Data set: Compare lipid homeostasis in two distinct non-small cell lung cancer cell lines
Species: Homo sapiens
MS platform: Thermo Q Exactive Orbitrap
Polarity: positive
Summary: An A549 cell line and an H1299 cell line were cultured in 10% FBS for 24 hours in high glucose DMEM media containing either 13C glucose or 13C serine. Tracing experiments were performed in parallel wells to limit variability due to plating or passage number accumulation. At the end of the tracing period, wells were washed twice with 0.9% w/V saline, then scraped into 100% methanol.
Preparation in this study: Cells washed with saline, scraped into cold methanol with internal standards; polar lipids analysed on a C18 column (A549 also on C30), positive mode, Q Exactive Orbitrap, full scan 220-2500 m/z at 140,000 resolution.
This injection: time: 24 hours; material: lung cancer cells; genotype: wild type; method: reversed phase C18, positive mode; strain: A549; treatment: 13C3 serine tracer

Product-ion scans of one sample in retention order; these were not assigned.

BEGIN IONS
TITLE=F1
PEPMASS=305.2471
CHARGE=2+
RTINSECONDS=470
64.9774 48
95.0854 12
135.1167 12
147.1170 7
161.1322 8
203.1792 25
222.9663 9
259.2415 100
287.2365 10
305.2461 9
END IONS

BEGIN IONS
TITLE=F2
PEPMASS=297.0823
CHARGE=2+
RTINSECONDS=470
266.9988 3
281.0501 9
283.0298 19
299.0610 100
END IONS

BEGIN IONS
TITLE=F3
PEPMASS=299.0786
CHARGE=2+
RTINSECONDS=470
268.9964 4
283.0478 11
285.0278 20
301.0587 100
END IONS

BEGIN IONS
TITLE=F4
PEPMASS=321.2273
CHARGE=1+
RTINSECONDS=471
80.9477 65
98.9838 100
196.7690 59
197.8010 49
305.1180 54
END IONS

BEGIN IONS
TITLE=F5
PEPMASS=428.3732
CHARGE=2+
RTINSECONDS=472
60.0808 15
79.5110 4
81.4377 4
85.0282 100
98.9840 16
183.7438 4
272.4316 4
283.1064 4
332.9163 4
428.3713 39
END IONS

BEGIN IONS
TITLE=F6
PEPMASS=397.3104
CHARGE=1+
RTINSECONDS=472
183.0197 22
343.6566 23
379.3112 100
397.3144 67
END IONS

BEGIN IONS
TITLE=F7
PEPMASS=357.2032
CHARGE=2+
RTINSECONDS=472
77.0051 18
87.0440 21
91.0574 14
95.0158 100
115.0387 11
117.0735 9
195.3582 9
209.0774 13
287.0058 13
357.2020 61
END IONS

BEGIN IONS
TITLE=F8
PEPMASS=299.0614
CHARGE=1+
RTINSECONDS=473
73.0467 10
91.0573 10
113.1412 7
227.0385 8
249.8019 7
267.0166 12
268.9956 12
283.0483 51
285.0274 100
299.0628 30
END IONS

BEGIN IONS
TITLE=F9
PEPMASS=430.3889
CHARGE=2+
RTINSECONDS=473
98.9840 15
311.2936 100
430.3881 16
END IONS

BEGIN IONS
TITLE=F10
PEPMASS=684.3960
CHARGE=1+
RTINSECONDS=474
69.8854 5
83.9021 5
216.8647 5
218.1650 5
401.2044 6
569.4011 100
646.9449 8
END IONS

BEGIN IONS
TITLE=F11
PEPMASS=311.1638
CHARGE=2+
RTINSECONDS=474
57.0701 5
77.6400 4
123.1170 5
135.0438 62
153.0904 4
161.0959 100
177.0540 10
214.3859 4
295.1201 4
311.1630 63
END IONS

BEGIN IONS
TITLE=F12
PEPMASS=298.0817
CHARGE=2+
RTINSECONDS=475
267.9980 3
282.0507 10
284.0304 20
300.0616 100
END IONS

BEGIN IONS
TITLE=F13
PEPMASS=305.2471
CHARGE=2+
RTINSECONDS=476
64.9774 40
69.0698 10
109.1009 12
135.1167 17
164.9207 11
177.1636 15
203.1792 9
259.2415 100
287.2363 12
305.2491 19
END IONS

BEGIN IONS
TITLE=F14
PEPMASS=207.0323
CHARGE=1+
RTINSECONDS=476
60.0557 89
61.0590 57
62.0452 46
64.9773 57
90.1214 58
95.0857 81
109.1010 55
110.8555 49
187.2374 54
207.0312 100
END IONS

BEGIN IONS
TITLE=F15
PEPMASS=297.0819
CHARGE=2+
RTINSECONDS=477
91.0572 3
266.9984 4
281.0500 11
283.0297 20
299.0609 100
END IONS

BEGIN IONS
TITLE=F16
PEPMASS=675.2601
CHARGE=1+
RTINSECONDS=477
50.0359 34
97.9685 49
174.0963 63
184.0732 100
247.1790 51
274.1884 51
432.3033 59
494.0220 63
END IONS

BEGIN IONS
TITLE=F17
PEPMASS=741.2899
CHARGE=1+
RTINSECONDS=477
102.0170 8
104.9923 18
215.8112 9
223.2742 8
248.2485 9
395.0246 10
612.3571 9
659.2842 100
698.5184 10
709.6818 10
END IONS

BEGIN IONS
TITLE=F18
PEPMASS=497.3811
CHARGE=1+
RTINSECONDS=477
53.9132 57
89.0600 92
119.9662 75
243.8921 83
248.9493 73
396.7715 80
497.3815 100
END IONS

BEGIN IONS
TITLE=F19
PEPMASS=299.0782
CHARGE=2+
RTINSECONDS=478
268.9966 4
283.0484 12
285.0276 18
301.0590 100
END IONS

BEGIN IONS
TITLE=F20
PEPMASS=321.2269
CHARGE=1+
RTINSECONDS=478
89.0597 66
95.9509 67
98.9839 100
180.9990 66
219.1223 61
280.8726 73
297.9572 71
309.7184 72
END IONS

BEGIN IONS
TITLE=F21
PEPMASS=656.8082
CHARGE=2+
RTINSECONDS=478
337.0228 7
525.1806 16
526.1838 15
527.1857 32
581.2424 34
582.2442 26
583.2477 100
637.3036 22
639.3107 54
659.2859 46
END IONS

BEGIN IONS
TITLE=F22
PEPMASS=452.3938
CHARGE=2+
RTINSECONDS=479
57.0699 19
71.0854 34
76.7409 7
85.1011 16
89.0595 100
89.1716 7
133.0857 52
239.1483 13
276.0566 7
280.2988 9
END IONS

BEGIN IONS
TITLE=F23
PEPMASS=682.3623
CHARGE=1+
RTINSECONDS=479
60.2476 68
67.5718 67
96.5838 94
158.7258 89
173.5808 83
174.1671 100
222.3446 88
END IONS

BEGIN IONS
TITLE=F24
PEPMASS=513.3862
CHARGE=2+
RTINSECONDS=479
89.0594 100
133.0858 60
164.9205 79
177.1125 44
203.8491 42
215.6993 37
451.2947 39
674.0034 38
698.0600 39
835.1569 39
END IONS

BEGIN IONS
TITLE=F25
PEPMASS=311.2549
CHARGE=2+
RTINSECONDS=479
69.0697 13
91.9980 11
109.1009 16
119.0895 10
121.1010 10
135.0436 69
156.6124 10
161.0959 100
177.0544 16
311.2552 30
END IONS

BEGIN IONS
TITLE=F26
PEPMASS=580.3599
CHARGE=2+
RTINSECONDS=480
57.0700 17
67.9331 9
71.0491 41
71.0853 12
95.0856 13
99.0439 30
110.0600 8
395.3174 16
405.4589 8
439.3409 100
END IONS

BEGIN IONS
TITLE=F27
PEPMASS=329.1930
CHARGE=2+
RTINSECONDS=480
53.3204 6
60.4408 6
98.9840 100
150.1628 6
162.8732 7
164.9205 12
197.0786 12
206.8432 6
255.1183 6
334.4926 6
END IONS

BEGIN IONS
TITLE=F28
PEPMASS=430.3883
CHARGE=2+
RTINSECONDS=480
98.9840 20
311.2938 100
430.3885 14
END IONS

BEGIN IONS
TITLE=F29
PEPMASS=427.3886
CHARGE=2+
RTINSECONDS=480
164.9204 3
324.3254 100
END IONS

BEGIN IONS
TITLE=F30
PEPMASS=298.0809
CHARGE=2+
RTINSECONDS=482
267.9986 3
282.0508 8
284.0300 21
300.0615 100
END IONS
